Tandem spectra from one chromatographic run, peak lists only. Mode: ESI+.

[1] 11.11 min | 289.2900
ProductMz | Relative
90.0063 | 32
113.0821 | 22
215.2119 | 28
228.8561 | 88
243.1094 | 100
257.0912 | 23
257.7977 | 71
259.2335 | 47
274.2479 | 39
287.1872 | 49

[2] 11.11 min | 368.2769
ProductMz | Relative
119.1373 | 7
123.1297 | 12
133.1359 | 15
147.1317 | 10
157.0417 | 12
161.1724 | 7
189.1670 | 100
207.1814 | 38
309.3015 | 17
350.3387 | 7

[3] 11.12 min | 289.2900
ProductMz | Relative
88.1024 | 100
89.1234 | 14

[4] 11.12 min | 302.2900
ProductMz | Relative
132.1569 | 27
173.1825 | 9
183.1843 | 15
201.1920 | 72
202.1916 | 27
207.1999 | 6
225.2006 | 4
228.2809 | 5
285.2674 | 100

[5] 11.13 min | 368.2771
ProductMz | Relative
119.1457 | 8
123.1325 | 11
133.0962 | 14
147.1111 | 13
157.0644 | 11
161.1275 | 8
165.1284 | 9
189.1536 | 100
207.1587 | 44
309.2245 | 20

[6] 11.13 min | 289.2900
ProductMz | Relative
88.1189 | 100
89.1269 | 7

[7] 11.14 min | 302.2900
ProductMz | Relative
104.0890 | 14
132.0921 | 40
173.1393 | 11
183.1612 | 18
201.1616 | 89
202.1505 | 36
207.1613 | 7
228.2309 | 7
246.2752 | 15
285.1965 | 100

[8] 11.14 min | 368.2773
ProductMz | Relative
109.1266 | 8
119.1055 | 8
123.1478 | 10
133.1190 | 16
147.1023 | 11
157.0622 | 12
165.1637 | 10
189.1752 | 100
207.1773 | 43
309.2957 | 21

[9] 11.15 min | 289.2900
ProductMz | Relative
88.0997 | 69
106.1154 | 100
107.0920 | 6

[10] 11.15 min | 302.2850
ProductMz | Relative
104.1209 | 22
131.1363 | 15
132.1094 | 62
158.1258 | 9
173.1394 | 13
183.1501 | 21
201.1748 | 100
202.1563 | 41
246.2640 | 16
285.2722 | 87

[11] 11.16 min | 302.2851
ProductMz | Relative
104.1127 | 25
131.1577 | 19
132.1122 | 77
158.1396 | 10
173.1551 | 11
183.1697 | 18
201.1452 | 100
202.1633 | 38
246.2644 | 16
285.2763 | 65

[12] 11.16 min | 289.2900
ProductMz | Relative
102.1203 | 57
106.1384 | 100
107.1163 | 5

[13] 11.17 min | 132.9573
ProductMz | Relative
87.0922 | 12
88.9614 | 100
90.0922 | 7
93.1239 | 7
101.0131 | 93
105.1066 | 100

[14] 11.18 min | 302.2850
ProductMz | Relative
104.0804 | 31
131.1297 | 24
132.1228 | 96
158.1487 | 14
173.1382 | 15
183.1644 | 22
201.1535 | 100
202.1457 | 43
246.2771 | 18
285.2028 | 75

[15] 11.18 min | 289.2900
ProductMz | Relative
88.1214 | 64
89.1032 | 5
102.1352 | 55
106.0943 | 100
107.1043 | 8
226.2694 | 7

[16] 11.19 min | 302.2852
ProductMz | Relative
103.1220 | 15
104.1153 | 33
131.1427 | 24
132.1389 | 94
158.1835 | 13
183.1956 | 24
201.1964 | 100
202.1729 | 40
246.2741 | 18
285.2633 | 45

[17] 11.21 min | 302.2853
ProductMz | Relative
103.0939 | 15
104.1055 | 35
131.1074 | 24
132.1112 | 100
158.1546 | 18
183.2289 | 17
201.1493 | 84
202.1358 | 37
246.2704 | 14
285.2297 | 24

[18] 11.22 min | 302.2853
ProductMz | Relative
103.0850 | 14
104.0944 | 33
131.1098 | 26
132.0950 | 100
158.1568 | 16
183.1374 | 18
201.1463 | 65
202.1505 | 35
284.3469 | 12
285.2350 | 12

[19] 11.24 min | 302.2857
ProductMz | Relative
103.0837 | 15
104.0776 | 34
131.0981 | 26
132.0949 | 100
158.1148 | 15
176.1544 | 12
183.1447 | 13
201.1418 | 66
202.1277 | 27
284.3497 | 23

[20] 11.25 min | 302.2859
ProductMz | Relative
103.0999 | 14
104.0957 | 34
131.1257 | 28
132.1214 | 100
158.1637 | 16
173.1528 | 11
176.1380 | 12
183.1473 | 16
201.1498 | 73
202.1801 | 37

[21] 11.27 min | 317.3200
ProductMz | Relative
106.3206 | 100
298.4616 | 50

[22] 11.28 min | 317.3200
ProductMz | Relative
106.1972 | 35
298.6499 | 100

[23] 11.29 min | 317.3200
ProductMz | Relative
106.2219 | 27
298.7133 | 100

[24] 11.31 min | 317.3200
ProductMz | Relative
102.1881 | 4
106.1284 | 19
272.4117 | 4
298.6617 | 100

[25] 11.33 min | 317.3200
ProductMz | Relative
102.1943 | 4
106.1765 | 12
272.4526 | 5
298.6763 | 100

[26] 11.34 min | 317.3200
ProductMz | Relative
106.1941 | 9
272.4332 | 4
298.6580 | 100

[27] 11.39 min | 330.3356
ProductMz | Relative
102.1098 | 45
106.1251 | 100
266.3332 | 54
267.3125 | 25
283.3350 | 7
284.2551 | 13
285.2737 | 9
298.1731 | 27
299.2484 | 9
313.3255 | 46

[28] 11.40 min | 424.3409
ProductMz | Relative
133.1588 | 22
147.1423 | 27
161.1732 | 29
165.1684 | 22
175.1788 | 38
179.1616 | 27
189.1699 | 31
245.2827 | 100
263.3210 | 70
269.2698 | 22

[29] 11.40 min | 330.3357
ProductMz | Relative
106.1126 | 100
254.0884 | 6
266.3317 | 56
284.2274 | 19
287.2561 | 6
298.2011 | 35
301.1730 | 7
302.3456 | 7
311.3070 | 19
313.3530 | 47

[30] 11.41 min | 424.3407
ProductMz | Relative
147.1182 | 26
161.1529 | 38
165.1551 | 27
175.1272 | 39
179.1445 | 29
189.1831 | 34
245.2610 | 100
255.2013 | 23
263.3022 | 65
269.2234 | 26

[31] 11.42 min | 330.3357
ProductMz | Relative
102.1424 | 60
106.0983 | 95
266.3159 | 55
267.3000 | 51
284.2476 | 25
285.3452 | 17
286.3480 | 100
298.1476 | 50
299.2021 | 15
313.3611 | 87

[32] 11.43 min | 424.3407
ProductMz | Relative
147.1204 | 32
161.1409 | 30
165.1432 | 31
175.1243 | 36
179.1470 | 26
189.1475 | 36
245.2217 | 100
255.1772 | 23
263.2536 | 66
365.2467 | 30

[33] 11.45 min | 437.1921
ProductMz | Relative
303.2108 | 100
407.2924 | 10
419.3289 | 5

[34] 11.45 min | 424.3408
ProductMz | Relative
147.1035 | 24
157.0247 | 21
161.1216 | 32
165.1358 | 21
175.1381 | 41
179.1660 | 30
189.1580 | 32
245.2347 | 100
263.2598 | 59
365.3483 | 44

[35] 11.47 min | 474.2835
ProductMz | Relative
399.4058 | 7
414.3376 | 6
415.2510 | 100
428.3452 | 7
429.3420 | 5
430.2985 | 7
441.3817 | 7
442.2856 | 18
455.3309 | 29
456.3268 | 35

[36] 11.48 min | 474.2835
ProductMz | Relative
397.2776 | 4
399.4167 | 6
400.3889 | 6
415.3043 | 100
428.4999 | 4
430.3246 | 4
441.5341 | 7
442.2840 | 13
455.4571 | 23
456.3671 | 40

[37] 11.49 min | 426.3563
ProductMz | Relative
157.0974 | 14
227.1841 | 12
241.2159 | 19
255.2157 | 28
265.3348 | 54
269.2646 | 36
283.2690 | 41
297.3026 | 34
311.3676 | 27
367.3811 | 100

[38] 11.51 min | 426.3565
ProductMz | Relative
157.0835 | 14
241.2223 | 16
255.2204 | 28
265.3220 | 53
269.2348 | 32
283.2775 | 40
297.2980 | 36
311.2818 | 28
325.3504 | 12
367.3553 | 100

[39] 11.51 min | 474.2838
ProductMz | Relative
298.2634 | 11
384.3861 | 6
399.4161 | 6
415.2312 | 100
428.4760 | 6
441.4646 | 10
442.3635 | 16
455.4565 | 38
456.3307 | 48
457.2500 | 7

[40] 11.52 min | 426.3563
ProductMz | Relative
157.0569 | 15
227.1378 | 10
241.1826 | 15
255.2117 | 26
265.3216 | 53
269.2386 | 31
283.2817 | 41
297.2758 | 33
311.3093 | 29
367.3688 | 100

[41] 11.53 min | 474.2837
ProductMz | Relative
313.3602 | 7
407.7979 | 6
414.2300 | 7
415.2957 | 100
429.3609 | 7
430.3750 | 6
441.4408 | 6
442.4041 | 18
455.3998 | 30
456.3860 | 66

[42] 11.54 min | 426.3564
ProductMz | Relative
157.0789 | 12
227.1871 | 10
241.2180 | 17
255.2238 | 26
269.2489 | 32
283.2974 | 38
297.2934 | 34
311.3873 | 28
325.3690 | 10
367.3772 | 100

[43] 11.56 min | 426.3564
ProductMz | Relative
241.1971 | 13
247.3073 | 33
255.2189 | 23
269.2393 | 30
283.2816 | 34
297.2981 | 29
311.3143 | 22
358.4359 | 12
367.3587 | 100
399.2097 | 11

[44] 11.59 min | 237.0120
ProductMz | Relative
177.1017 | 6
179.0727 | 10
192.9659 | 59
195.0986 | 9
204.9729 | 62
207.0366 | 100
208.0119 | 9
208.9974 | 49
219.2728 | 8
223.0435 | 11

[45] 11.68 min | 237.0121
ProductMz | Relative
177.0419 | 7
179.1010 | 11
181.1092 | 13
192.9897 | 100
204.8959 | 75
207.0247 | 87
208.0219 | 6
208.9985 | 79
219.1407 | 15
222.9635 | 8

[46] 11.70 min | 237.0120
ProductMz | Relative
177.0875 | 6
179.0962 | 14
181.1277 | 14
193.0085 | 100
204.9641 | 72
207.0225 | 84
208.0721 | 7
209.0036 | 84
219.2503 | 14
223.0125 | 10

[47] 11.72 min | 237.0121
ProductMz | Relative
177.0800 | 6
179.0953 | 12
181.1272 | 11
193.0262 | 100
204.9444 | 67
207.0391 | 69
208.1317 | 8
209.0295 | 78
219.1624 | 16
222.9823 | 8

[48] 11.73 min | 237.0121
ProductMz | Relative
176.9718 | 6
179.0021 | 11
192.9435 | 100
195.0407 | 6
204.9423 | 75
207.0023 | 79
207.9934 | 9
208.9866 | 80
219.1409 | 16
222.9970 | 11

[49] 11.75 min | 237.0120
ProductMz | Relative
176.9802 | 8
179.0643 | 12
193.0196 | 100
194.0688 | 6
204.9688 | 74
207.0640 | 80
208.0793 | 8
209.0481 | 77
219.2000 | 17
223.1154 | 9

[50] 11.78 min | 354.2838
ProductMz | Relative
103.1147 | 100
175.1010 | 83
337.1748 | 23

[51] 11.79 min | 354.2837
ProductMz | Relative
103.1300 | 100
175.1283 | 87
337.2168 | 24

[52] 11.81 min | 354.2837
ProductMz | Relative
103.0787 | 100
175.0824 | 87
337.2017 | 22

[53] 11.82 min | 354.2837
ProductMz | Relative
103.1078 | 100
175.0852 | 83
337.3096 | 20

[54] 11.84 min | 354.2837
ProductMz | Relative
103.1053 | 100
175.1077 | 83
337.2416 | 22

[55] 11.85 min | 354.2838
ProductMz | Relative
103.0745 | 100
175.0618 | 88
337.2829 | 22

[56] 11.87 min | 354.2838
ProductMz | Relative
103.1176 | 100
175.1299 | 84
337.2654 | 23

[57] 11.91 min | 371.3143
ProductMz | Relative
111.0867 | 14
129.0691 | 52
147.0702 | 39
241.1649 | 34
259.2580 | 100
311.0887 | 23
339.1084 | 8

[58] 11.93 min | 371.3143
ProductMz | Relative
111.1084 | 14
129.0909 | 51
147.0945 | 42
241.1953 | 34
259.2576 | 100
259.8861 | 4
311.1373 | 32
339.1205 | 11
355.2193 | 6

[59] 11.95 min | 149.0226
ProductMz | Relative
93.0691 | 14
117.0010 | 81
119.1143 | 40
121.0493 | 100
122.1162 | 6
129.0029 | 6
131.0879 | 4
133.0937 | 5
145.0296 | 6

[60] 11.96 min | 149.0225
ProductMz | Relative
116.9996 | 67
119.0602 | 22
121.0718 | 100
122.1270 | 7
131.1386 | 10

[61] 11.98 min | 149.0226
ProductMz | Relative
85.0266 | 7
105.0710 | 4
116.9968 | 91
119.0142 | 43
121.0040 | 100
122.0431 | 14
131.0763 | 13
144.8951 | 5

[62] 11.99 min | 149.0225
ProductMz | Relative
93.1290 | 18
107.1340 | 10
116.9684 | 64
119.0671 | 26
121.0530 | 100
122.0692 | 6
131.1381 | 17

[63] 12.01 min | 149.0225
ProductMz | Relative
107.1327 | 14
116.9569 | 100
119.0323 | 36
121.0368 | 86
122.1104 | 10
131.0439 | 5

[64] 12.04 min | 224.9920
ProductMz | Relative
167.0236 | 11
168.1800 | 17
181.0087 | 45
193.0323 | 5
194.9428 | 23
196.9697 | 100
207.1106 | 5

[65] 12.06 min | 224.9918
ProductMz | Relative
166.9559 | 12
168.1311 | 17
180.9367 | 48
192.9958 | 4
194.9539 | 22
196.9567 | 100

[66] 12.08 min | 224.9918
ProductMz | Relative
166.9734 | 12
168.1414 | 16
181.0110 | 49
193.0131 | 4
194.9326 | 20
196.9361 | 100

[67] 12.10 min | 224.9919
ProductMz | Relative
167.0627 | 11
168.1807 | 24
181.0246 | 40
194.9713 | 22
197.0084 | 100
207.0700 | 6
209.0518 | 5

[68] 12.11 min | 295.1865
ProductMz | Relative
183.0773 | 100
223.0511 | 8
232.9019 | 94
238.2156 | 8
251.0358 | 9
263.2193 | 33
264.1683 | 8
265.1649 | 18
277.2870 | 61
278.3057 | 8

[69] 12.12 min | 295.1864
ProductMz | Relative
183.0468 | 100
232.8655 | 65
238.2323 | 7
251.2450 | 9
252.1509 | 5
265.2229 | 18
267.2943 | 9
277.3491 | 62
278.3160 | 12
280.2581 | 4

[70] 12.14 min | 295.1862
ProductMz | Relative
183.0639 | 100
222.8821 | 5
232.9512 | 47
249.2480 | 4
251.2128 | 7
263.3238 | 9
265.1588 | 9
267.0832 | 8
277.3324 | 29

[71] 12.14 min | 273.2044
ProductMz | Relative
129.0698 | 6
143.0904 | 81
161.0612 | 100
241.1286 | 16

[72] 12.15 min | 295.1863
ProductMz | Relative
183.0250 | 100
232.8614 | 36
235.1986 | 5
237.1878 | 6
251.0735 | 6
262.3028 | 5
263.1768 | 12
265.0313 | 4
276.3024 | 7
277.2508 | 30

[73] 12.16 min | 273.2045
ProductMz | Relative
129.0068 | 5
143.0522 | 69
161.0509 | 100
241.0774 | 16

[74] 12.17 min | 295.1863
ProductMz | Relative
183.0903 | 100
232.9347 | 18
263.1544 | 9
265.2825 | 6
267.1490 | 5
277.2911 | 18

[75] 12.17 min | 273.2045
ProductMz | Relative
111.1211 | 5
129.1115 | 5
143.0370 | 75
161.0782 | 100
241.1813 | 13

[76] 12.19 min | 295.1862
ProductMz | Relative
183.1517 | 100
232.9184 | 43
259.0294 | 5
263.2902 | 10
265.0771 | 8
277.2759 | 26

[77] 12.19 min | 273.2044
ProductMz | Relative
129.0594 | 5
143.0627 | 81
161.0605 | 100
241.1532 | 19

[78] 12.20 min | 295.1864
ProductMz | Relative
183.0842 | 100
232.9190 | 60
233.9837 | 7
251.2209 | 9
263.1011 | 21
264.1424 | 5
265.1088 | 11
267.1530 | 6

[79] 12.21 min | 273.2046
ProductMz | Relative
129.0747 | 6
143.0646 | 72
161.1010 | 100
241.1818 | 18

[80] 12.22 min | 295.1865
ProductMz | Relative
183.0987 | 100
232.9320 | 85
250.3165 | 7
252.2874 | 9
253.2064 | 12
258.7477 | 8
263.3105 | 28
265.1213 | 21
267.2047 | 10
277.3267 | 35

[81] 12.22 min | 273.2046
ProductMz | Relative
129.1129 | 6
143.0884 | 68
161.0626 | 100
228.1525 | 4
241.1966 | 17
243.1609 | 5
255.2457 | 7

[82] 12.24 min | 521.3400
ProductMz | Relative
502.3077 | 50
503.0048 | 100
503.7545 | 38

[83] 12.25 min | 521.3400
ProductMz | Relative
502.6714 | 100
503.4881 | 51

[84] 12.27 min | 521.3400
ProductMz | Relative
502.6702 | 100
503.5872 | 54

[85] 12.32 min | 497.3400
ProductMz | Relative
184.0524 | 100
185.0633 | 19
478.4287 | 42
479.3841 | 75

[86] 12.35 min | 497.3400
ProductMz | Relative
478.6557 | 100
479.4961 | 51

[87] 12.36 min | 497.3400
ProductMz | Relative
185.1277 | 4
478.6604 | 100
479.5874 | 62

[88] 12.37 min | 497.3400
ProductMz | Relative
478.6778 | 100
479.5694 | 61

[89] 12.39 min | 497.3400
ProductMz | Relative
184.2290 | 49
478.6554 | 100
479.3907 | 24

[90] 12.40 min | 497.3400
ProductMz | Relative
185.0691 | 7
479.3651 | 100
479.9972 | 5

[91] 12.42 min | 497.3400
ProductMz | Relative
184.0955 | 100
185.0610 | 8
479.3413 | 85

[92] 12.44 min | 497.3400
ProductMz | Relative
184.1116 | 31
478.6605 | 100
479.3965 | 25

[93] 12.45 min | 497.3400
ProductMz | Relative
184.0969 | 100
185.0704 | 8
479.3775 | 98

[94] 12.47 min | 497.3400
ProductMz | Relative
184.1289 | 32
478.6904 | 100
479.4008 | 26

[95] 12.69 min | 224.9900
ProductMz | Relative
167.0251 | 10
168.2027 | 16
181.0633 | 42
195.0104 | 19
197.0299 | 100
207.2360 | 5

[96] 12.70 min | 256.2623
ProductMz | Relative
88.1130 | 100
97.1340 | 10
100.1339 | 8
102.1392 | 98
116.1507 | 45
130.1415 | 19
144.1701 | 16
158.1742 | 14
172.1896 | 14
186.1680 | 15

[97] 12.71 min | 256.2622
ProductMz | Relative
88.0969 | 98
100.1367 | 9
102.1265 | 100
116.1185 | 44
130.1301 | 17
144.1396 | 16
158.1376 | 15
172.1667 | 15
186.1653 | 17
200.2102 | 14

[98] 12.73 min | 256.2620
ProductMz | Relative
88.1126 | 100
97.0698 | 10
100.0925 | 8
102.1158 | 92
130.1374 | 18
144.1732 | 17
158.1607 | 17
172.1746 | 15
186.2285 | 16
200.2488 | 12

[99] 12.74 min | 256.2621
ProductMz | Relative
88.0565 | 100
97.1154 | 9
100.0856 | 9
102.0959 | 94
116.1235 | 36
130.1376 | 21
144.1531 | 16
158.1677 | 12
200.1525 | 11
214.2073 | 10

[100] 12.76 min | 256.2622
ProductMz | Relative
83.1161 | 20
93.1002 | 10
97.1363 | 17
100.1397 | 22
111.1514 | 14
116.1481 | 100
135.1258 | 11
144.1741 | 32
172.1854 | 32
239.2435 | 14

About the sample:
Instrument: LTQ Orbitrap Velos (Thermo Scientific)
Run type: pooled QC
Project: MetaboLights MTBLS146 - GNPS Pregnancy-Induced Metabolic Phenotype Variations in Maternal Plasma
